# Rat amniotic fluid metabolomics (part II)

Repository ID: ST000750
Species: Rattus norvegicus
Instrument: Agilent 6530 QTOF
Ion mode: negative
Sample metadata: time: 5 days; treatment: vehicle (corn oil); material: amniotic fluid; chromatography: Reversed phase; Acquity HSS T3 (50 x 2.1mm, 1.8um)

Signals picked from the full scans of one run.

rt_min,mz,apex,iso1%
16.45,178.971,1.4e3,-
16.45,238.078,1.0e3,-
16.48,235.927,1.2e3,-
16.49,300.905,1.0e3,-
16.51,329.849,8.9e2,-
16.52,205.840,1.9e3,-
16.54,134.865,2.2e3,-
16.55,462.284,9.5e2,-
16.55,215.870,1.4e3,-
16.56,233.865,1.2e3,-
16.58,982.992,4.5e3,20
16.58,279.866,1.1e3,-
16.58,372.904,9.9e2,-
16.59,265.854,1.4e3,-
16.61,178.969,1.2e3,-
16.62,238.077,1.1e3,-
16.65,233.866,9.6e2,-
16.66,230.955,1.1e3,-
16.66,238.931,9.0e2,-
16.74,207.932,1.4e3,-
16.74,368.888,9.3e2,-
16.76,170.870,1.1e3,-
16.76,238.077,1.1e3,-
16.80,300.902,1.2e3,-
16.82,152.979,1.3e3,-
16.82,239.903,1.2e3,-
16.83,146.936,1.3e3,-
16.84,235.924,1.3e3,-
16.84,129.974,1.0e3,-
16.85,269.840,9.2e2,-
16.86,233.862,1.3e3,-
16.89,267.847,9.8e2,-
16.91,294.885,1.0e3,-
16.91,136.889,9.6e2,-
16.94,956.976,9.3e2,-
16.95,239.128,2.3e3,-
16.95,307.115,8.8e2,-
16.96,134.891,1.4e3,-
16.98,221.946,3.2e3,-
16.99,233.864,9.1e2,-
17.00,201.150,1.3e3,-
17.04,235.923,1.2e3,-
17.05,233.862,9.1e2,-
17.06,279.866,1.2e3,-
17.07,295.109,2.9e3,-
17.07,217.865,1.2e3,-
17.10,225.065,1.1e3,-
17.14,235.858,8.9e2,-
17.15,207.931,1.4e3,-
17.16,235.927,1.0e3,-
17.17,201.889,1.1e3,-
17.19,347.185,1.5e3,-
17.19,267.849,1.0e3,-
17.20,219.847,1.6e3,-
17.20,281.861,9.8e2,-
17.21,255.080,2.4e3,17
17.25,255.823,1.6e3,-
17.25,279.868,1.4e3,-
17.26,372.901,1.5e3,-
17.28,219.847,1.7e3,-
17.28,136.862,9.8e2,-
17.29,178.970,1.4e3,-
17.30,221.843,1.2e3,-
17.31,173.926,1.4e3,-
17.31,187.874,9.8e2,-
17.33,377.158,1.5e3,-
17.33,410.220,1.2e3,-
17.34,420.251,1.7e3,32
17.36,316.947,9.2e2,-
17.38,194.081,1.5e3,-
17.39,239.900,9.9e2,-
17.40,233.862,1.2e3,-
17.40,170.942,1.0e3,-
17.41,281.863,9.7e2,-
17.42,351.133,9.8e2,-
17.42,128.951,9.0e2,-
17.43,361.164,2.4e3,28
17.43,329.152,1.3e3,-
17.45,300.900,1.1e3,-
17.48,170.870,1.2e3,-
17.49,327.134,1.3e3,-
17.50,146.935,1.4e3,-
17.50,175.961,8.8e2,-
17.51,255.822,1.3e3,-
17.51,233.863,1.1e3,-
17.51,439.152,9.1e2,-
17.54,541.337,1.6e3,48
17.54,217.867,1.1e3,-
17.56,173.927,1.4e3,-
17.61,309.173,1.4e3,-
17.61,294.884,9.9e2,-
17.62,279.613,9.1e2,-
17.63,417.225,1.2e3,-
17.63,385.213,8.9e2,-
17.66,154.974,1.1e3,-
17.66,368.889,8.9e2,-
17.66,180.973,3.7e3,-
17.69,207.932,1.4e3,-
17.70,361.163,1.7e3,-
17.70,279.867,1.3e3,-
17.70,233.863,1.3e3,-
17.70,235.924,1.2e3,-
17.73,498.287,9.1e2,-
17.75,329.851,9.6e2,-
17.76,178.968,1.2e3,-
17.76,146.936,1.2e3,-
17.76,300.904,1.0e3,-
17.76,281.865,9.9e2,-
17.77,215.869,1.7e3,-
17.81,225.067,1.2e3,-
17.81,280.622,1.0e3,-
17.81,271.835,9.2e2,-
17.82,244.968,9.5e2,-
17.84,187.874,1.0e3,-
17.86,265.852,1.8e3,-
17.86,154.997,9.0e2,-
17.86,170.941,1.0e3,-
17.88,230.957,9.1e2,-
17.89,136.891,1.0e3,-
17.91,238.076,1.1e3,-
17.93,300.903,1.3e3,-
17.93,269.841,1.1e3,-
17.93,154.987,9.6e2,-
17.93,136.896,9.0e2,-
17.94,310.930,2.7e3,-
17.94,293.175,1.7e3,-
17.96,967.004,1.8e3,-
17.96,215.164,1.6e3,-
17.97,515.316,9.7e2,-
17.98,525.344,1.7e3,36
17.98,243.158,1.3e3,-
17.99,372.901,1.6e3,-
17.99,243.162,9.2e2,-
18.01,309.170,1.3e3,-
18.03,154.980,1.1e3,-
18.03,225.065,1.0e3,-
18.04,280.622,1.3e3,-
18.05,267.849,1.1e3,-
18.06,232.914,1.6e3,-
18.07,136.893,1.2e3,-
18.08,192.928,9.1e2,-
18.09,378.918,1.6e3,-
18.09,221.843,1.1e3,-
18.13,134.865,2.2e3,-
18.13,146.936,1.3e3,-
18.13,172.868,8.9e2,-
18.14,178.964,9.9e2,-
18.15,211.917,1.1e3,-
18.15,368.888,9.9e2,-
18.16,263.165,9.1e2,-
18.16,134.892,2.0e3,-
18.17,238.078,1.3e3,-
18.18,271.833,9.5e2,-
18.19,136.896,9.0e2,-
18.20,152.979,1.4e3,-
18.21,225.067,1.2e3,-
18.21,238.931,1.1e3,-
18.22,531.309,2.4e3,35
18.22,372.901,1.4e3,-
18.24,187.875,9.4e2,-
18.26,267.850,1.1e3,-
18.27,652.140,9.0e2,-
18.28,750.136,1.0e3,-
18.30,146.935,1.4e3,-
18.30,744.120,1.1e3,-
18.31,682.150,2.5e3,45
18.31,650.139,1.8e3,50
18.31,632.173,1.4e3,-
18.31,230.956,1.0e3,-
18.31,269.842,9.7e2,-
18.32,331.846,9.2e2,-
18.33,134.892,2.0e3,-
18.33,136.892,1.2e3,-
18.34,119.910,1.4e3,-
18.34,219.845,1.3e3,-
18.34,227.165,9.6e2,-
18.36,631.242,1.7e3,52
18.36,132.945,9.9e2,-
18.37,134.865,1.9e3,-
18.37,658.160,1.8e3,-
18.37,279.866,1.5e3,-
18.39,287.079,9.4e2,-
18.40,659.160,8.9e2,-
18.41,203.885,1.1e3,-
18.46,235.924,1.2e3,-
18.46,146.939,1.2e3,-
18.47,267.848,1.4e3,-
18.47,136.897,1.1e3,-
18.49,248.959,1.7e3,-
18.49,269.839,1.4e3,-
18.50,207.935,1.1e3,-
18.51,207.930,1.2e3,-
18.52,134.892,2.1e3,-
18.55,215.165,1.3e3,-
18.56,270.208,2.1e3,-
18.56,271.835,9.8e2,-
18.57,154.987,1.0e3,-
18.57,132.942,9.6e2,-
18.58,235.921,9.9e2,-
18.61,288.620,8.9e2,-
